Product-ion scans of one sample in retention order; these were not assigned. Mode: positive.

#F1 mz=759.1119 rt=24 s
mz Abundance
623.0314 15
622.0287 100
138.0914 15
121.0645 36

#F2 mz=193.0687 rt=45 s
mz Abundance
137.0647 6
136.0618 100
135.0442 31
119.0346 14
107.0482 9
102.9707 6
88.0212 6
84.9594 21

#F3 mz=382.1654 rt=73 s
mz Abundance
301.1076 7
284.1024 4
283.0960 18
220.0497 26
202.0384 100
185.0307 5
184.0284 97
156.0366 8
138.0219 5
84.9610 5

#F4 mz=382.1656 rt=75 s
mz Abundance
283.0972 20
220.0494 28
203.0433 7
202.0386 100
185.0314 7
184.0284 98
174.0437 6
156.0333 11
138.0227 7
84.9594 8

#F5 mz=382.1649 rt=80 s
mz Abundance
283.0974 17
220.0491 30
203.0429 7
202.0387 98
185.0307 9
184.0281 100
174.0435 5
156.0331 12
138.0221 6
84.9590 7

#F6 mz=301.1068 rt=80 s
mz Abundance
271.0740 100
253.0637 42
218.0085 15
202.0367 15
200.0014 27
184.0280 15
174.0198 37
172.0027 29
169.9908 16
156.0098 75

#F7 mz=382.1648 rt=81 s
mz Abundance
283.0973 19
220.0495 31
203.0442 8
202.0388 96
185.0307 7
184.0280 100
174.0435 7
156.0329 12
138.0225 8
84.9602 10

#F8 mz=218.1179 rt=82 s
mz Abundance
174.0465 9
156.0328 25
156.0098 8
146.0649 16
138.0213 19
137.0599 64
128.0558 15
122.0575 100
119.0488 14
100.0775 9

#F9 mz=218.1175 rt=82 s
mz Abundance
192.0554 8
174.0442 20
172.0048 8
156.0338 19
146.0648 9
138.0239 12
137.0592 33
128.0540 17
122.0576 100
105.0695 18

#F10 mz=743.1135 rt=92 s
mz Abundance
644.0114 12
623.0325 13
622.0284 100
122.0957 9
105.0692 16

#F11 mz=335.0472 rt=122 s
mz Abundance
283.0147 22
268.9987 8
265.0048 100
254.9525 9
246.9966 72
230.9806 10
228.9850 54
211.9771 7
210.9737 77
155.0194 9

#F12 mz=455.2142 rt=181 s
mz Abundance
322.1395 6
294.1444 10
224.0743 14
223.0713 100
196.0790 8
195.0764 73
116.0706 12

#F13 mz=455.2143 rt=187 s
mz Abundance
322.1386 7
294.1457 11
224.0737 14
223.0716 100
196.0803 7
195.0766 84
116.0708 14

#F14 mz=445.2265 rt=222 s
mz Abundance
402.2406 9
401.2362 26
342.1627 7
217.1422 20
216.1383 100
202.1212 11
201.1176 11
188.1058 10
185.0978 29
184.0911 56

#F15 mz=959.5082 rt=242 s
mz Abundance
543.3171 7
431.2325 23
430.2297 100
375.2029 10
333.1808 9
313.1512 13
295.1409 9
246.1439 15
228.1357 9
216.0973 7

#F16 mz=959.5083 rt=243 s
mz Abundance
959.5089 11
431.2339 25
430.2289 100
413.2063 11
375.2016 11
313.1546 12
262.1204 12
246.1465 17
229.1203 10
216.0959 19

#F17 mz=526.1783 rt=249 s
mz Abundance
505.1605 8
504.1666 32
503.1639 100
486.1540 18
485.1520 62
423.2005 5
405.1961 7
387.1835 10
369.1731 6

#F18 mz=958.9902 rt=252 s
mz Abundance
431.2334 24
430.2304 100
375.2018 8
313.1500 18
295.1404 14
262.1181 8
246.1451 16
229.1185 8
228.1364 9
216.0981 10

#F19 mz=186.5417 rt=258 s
mz Abundance
181.0652 44
175.0337 41
174.0249 100
165.0228 64
156.0143 28
152.0617 32
147.0110 55
137.0226 29
119.0501 30
84.9598 23

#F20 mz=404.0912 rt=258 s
mz Abundance
331.0495 64
313.0368 36
295.0269 35
285.0595 40
284.0517 36
276.0553 83
275.0459 41
255.0653 100
163.0392 28
137.0236 43

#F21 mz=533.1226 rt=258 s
mz Abundance
285.0596 16
284.0522 23
279.0630 36
278.0513 16
277.0473 100
276.0546 22
275.0480 26
274.0390 9
257.0815 15
255.0653 10

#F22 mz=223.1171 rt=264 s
mz Abundance
220.0788 13
203.1266 14
202.1225 100
188.1064 32
175.0941 16
174.0913 98
173.0841 18
170.0744 15
127.0322 16
126.0246 23

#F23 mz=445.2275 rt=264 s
mz Abundance
402.2428 9
401.2384 30
327.1399 11
233.0892 12
217.1428 17
216.1385 100
216.1029 8
202.1223 27
188.1074 25
154.1344 11

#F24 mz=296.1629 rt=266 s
mz Abundance
285.1596 81
283.1448 21
211.1219 37
164.0716 36
153.0197 31
136.0718 28
136.0572 27
125.0816 48
124.0754 100
110.0606 33

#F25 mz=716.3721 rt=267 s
mz Abundance
201.0870 11
188.1104 15
187.1078 100
173.0931 7
120.0807 8

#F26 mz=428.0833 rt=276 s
mz Abundance
365.0555 86
347.0441 80
329.0345 49
311.0230 59
274.0786 19
273.0758 100
255.0636 29
179.0341 26
151.0387 23
123.0444 49

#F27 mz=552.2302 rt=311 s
mz Abundance
512.2031 24
511.2013 51
494.1949 33
493.1942 100
431.2458 32
414.2403 31
413.2360 86
411.2204 29
395.2255 91
393.2129 29

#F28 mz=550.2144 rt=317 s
mz Abundance
545.2081 26
529.2032 11
528.1980 31
527.1977 100
510.1896 10
509.1869 45
448.2455 15
447.2424 74
429.2322 30
411.2191 25

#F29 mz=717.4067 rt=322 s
mz Abundance
375.2871 5
358.2828 27
357.2807 100
339.2687 10
321.2576 4
215.1811 6
195.1383 5
163.0605 11
145.0502 7
127.0382 5

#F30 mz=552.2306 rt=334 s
mz Abundance
530.2195 23
529.2139 80
512.2068 33
511.2044 99
494.1974 21
493.1940 83
431.2469 32
414.2403 29
413.2368 100
395.2263 68

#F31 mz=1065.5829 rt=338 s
mz Abundance
594.3351 10
593.3336 32
469.2519 8
468.2512 21
304.1737 22
303.1711 100
180.1021 20

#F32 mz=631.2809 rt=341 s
mz Abundance
631.2794 100
509.2126 15
508.2129 41
506.1930 18
452.1841 18
366.1430 16
365.1397 71
348.1353 18
347.1296 88
329.1181 65

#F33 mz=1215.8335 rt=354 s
mz Abundance
841.5514 6
825.5469 15
824.5436 53
823.5402 100
805.5295 6

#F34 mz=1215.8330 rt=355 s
mz Abundance
825.5471 14
824.5441 53
823.5405 100

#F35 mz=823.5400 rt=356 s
mz Abundance
823.5414 100
821.5244 29
806.5355 8
805.5316 14
467.2693 14
449.2568 16
435.2509 6
431.2497 14
429.2385 14
357.2849 6

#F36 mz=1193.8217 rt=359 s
mz Abundance
804.5439 5
803.5425 10
414.2706 26
413.2668 100

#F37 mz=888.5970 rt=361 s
mz Abundance
677.0031 5
500.3306 15
499.3192 29
498.3185 100
498.2571 8

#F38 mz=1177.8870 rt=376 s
mz Abundance
786.5966 14
785.5930 25
767.5825 5
376.2933 8
375.2898 32
359.2861 6
358.2828 48
357.2798 100
339.2690 11

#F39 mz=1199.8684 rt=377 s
mz Abundance
808.5775 9
807.5743 17
433.2930 12
417.2891 4
416.2860 26
415.2826 100

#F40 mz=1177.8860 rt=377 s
mz Abundance
786.5958 13
785.5926 23
767.5818 5
376.2931 8
375.2896 31
359.2855 6
358.2825 50
357.2794 100
339.2687 12

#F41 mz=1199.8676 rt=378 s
mz Abundance
808.5783 9
807.5742 16
433.2932 12
417.2894 4
416.2860 27
415.2827 100
413.2667 6

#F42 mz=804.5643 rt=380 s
mz Abundance
433.2931 10
416.2850 15
415.2822 79
414.2696 26
413.2666 100
358.2826 7
357.2797 25

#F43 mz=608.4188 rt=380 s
mz Abundance
465.2526 11
449.2594 22
448.2442 13
447.2440 43
432.2490 9
431.2466 28
429.2325 36
410.2575 12
358.2822 26
357.2786 100

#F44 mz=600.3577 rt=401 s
mz Abundance
596.3535 12
595.3532 36
579.3490 7
578.3448 38
577.3416 100
560.3356 13
559.3301 33

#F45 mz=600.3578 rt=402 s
mz Abundance
597.3629 4
596.3525 13
595.3514 35
579.3480 5
578.3455 33
577.3418 100
560.3382 10
559.3305 34

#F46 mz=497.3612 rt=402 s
mz Abundance
497.3584 100
457.3709 8
421.3458 8
245.1902 9
219.1723 9
203.1801 10
163.1499 9
161.1305 13
149.1312 8
109.1006 8

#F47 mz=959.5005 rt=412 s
mz Abundance
959.5017 100
169.0509 4

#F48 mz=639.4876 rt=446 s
mz Abundance
639.4860 28
376.2469 9
375.2427 39
358.2332 19
357.2319 100
340.2255 16
339.2212 93
322.2157 4
321.2113 27

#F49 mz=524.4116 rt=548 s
mz Abundance
522.5985 100
331.3007 5
313.2900 6
270.3137 5
182.0220 4

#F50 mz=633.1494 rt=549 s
mz Abundance
633.1508 100
357.0686 8
356.0695 9
355.0720 6
301.0591 6
299.0602 4
287.0087 4
225.0563 5
223.0637 9
137.0575 4

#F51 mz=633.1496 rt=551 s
mz Abundance
633.1484 100
373.0944 4
361.0295 5
357.0665 10
356.0737 4
355.0701 5
287.0055 3
225.0644 4
224.0658 4
137.0571 3

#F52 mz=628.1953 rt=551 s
mz Abundance
371.1028 22
357.0694 23
356.0713 32
355.0726 100
299.0615 37
285.0076 26
266.9995 21
225.0416 22
224.0673 23
223.0646 35

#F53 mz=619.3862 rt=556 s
mz Abundance
558.0170 26
541.0103 8
540.0060 100
477.9880 38
475.9955 19
455.9868 13
415.9730 13
413.9781 14
393.9700 14
331.9538 9

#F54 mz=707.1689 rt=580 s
mz Abundance
707.1702 100
431.0869 3
361.0286 4
357.0766 5
356.0703 4
355.0719 3
224.0663 3
223.0630 3
209.0342 4
80.9482 3

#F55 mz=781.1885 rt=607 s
mz Abundance
781.1866 100
371.1024 8
359.0266 10
357.0659 16
356.0713 16
355.0712 13
300.0603 7
299.0623 10
287.0107 6
223.0606 8

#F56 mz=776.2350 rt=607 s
mz Abundance
429.0909 25
371.0997 30
359.0307 40
357.0656 25
356.0708 33
355.0702 100
300.0609 22
299.0631 34
281.0506 22
223.0623 26

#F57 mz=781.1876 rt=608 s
mz Abundance
781.1890 100
361.0263 7
360.0262 9
357.0720 8
356.0729 17
355.0694 6
300.0609 7
299.0587 8
282.0501 5
224.0639 6

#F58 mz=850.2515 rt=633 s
mz Abundance
429.0891 23
371.1011 31
359.0289 26
357.0694 20
356.0703 32
355.0703 100
299.0626 30
285.0110 17
281.0509 18
223.0616 20

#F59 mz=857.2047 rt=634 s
mz Abundance
857.2035 58
855.2043 100
358.0682 11
357.0708 26
356.0750 16
355.0703 23
301.0611 7
299.0567 8
223.0625 6
73.0472 6

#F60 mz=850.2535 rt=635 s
mz Abundance
429.0893 24
371.1001 29
359.0276 21
357.0707 20
356.0692 34
355.0704 100
341.0196 16
299.0610 27
285.0095 14
223.0650 20

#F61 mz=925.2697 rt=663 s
mz Abundance
922.0059 21
429.0903 27
371.1000 29
359.0293 28
357.0677 14
356.0704 20
355.0703 100
299.0639 18
285.0091 13
223.0653 17

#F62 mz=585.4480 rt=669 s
mz Abundance
585.4534 100
583.3645 6
582.3619 12
283.1228 6
255.1162 6
235.1283 6
197.0791 11
181.0823 8
177.0894 8
123.0410 8

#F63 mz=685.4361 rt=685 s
mz Abundance
685.4359 100

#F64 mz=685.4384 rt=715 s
mz Abundance
685.4344 100
683.4302 6
325.1566 7
323.1454 5
288.9438 6
251.1239 5
197.0759 7
181.0834 5
132.9827 6
90.9763 7

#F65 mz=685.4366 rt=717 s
mz Abundance
685.4365 100
683.4352 10
237.1132 7
226.9533 5
209.0791 8
158.9626 9
147.0035 5
137.0557 6
90.9767 6

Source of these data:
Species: Acinonyx jubatus
Mass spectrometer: maXis
Preparation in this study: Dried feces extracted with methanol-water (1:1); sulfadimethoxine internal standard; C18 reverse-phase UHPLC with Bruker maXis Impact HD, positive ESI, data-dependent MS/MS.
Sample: method: C18 positive ESI maXis; material: feces; treatment: original diet (Special Beef); health: unhealthy
Project: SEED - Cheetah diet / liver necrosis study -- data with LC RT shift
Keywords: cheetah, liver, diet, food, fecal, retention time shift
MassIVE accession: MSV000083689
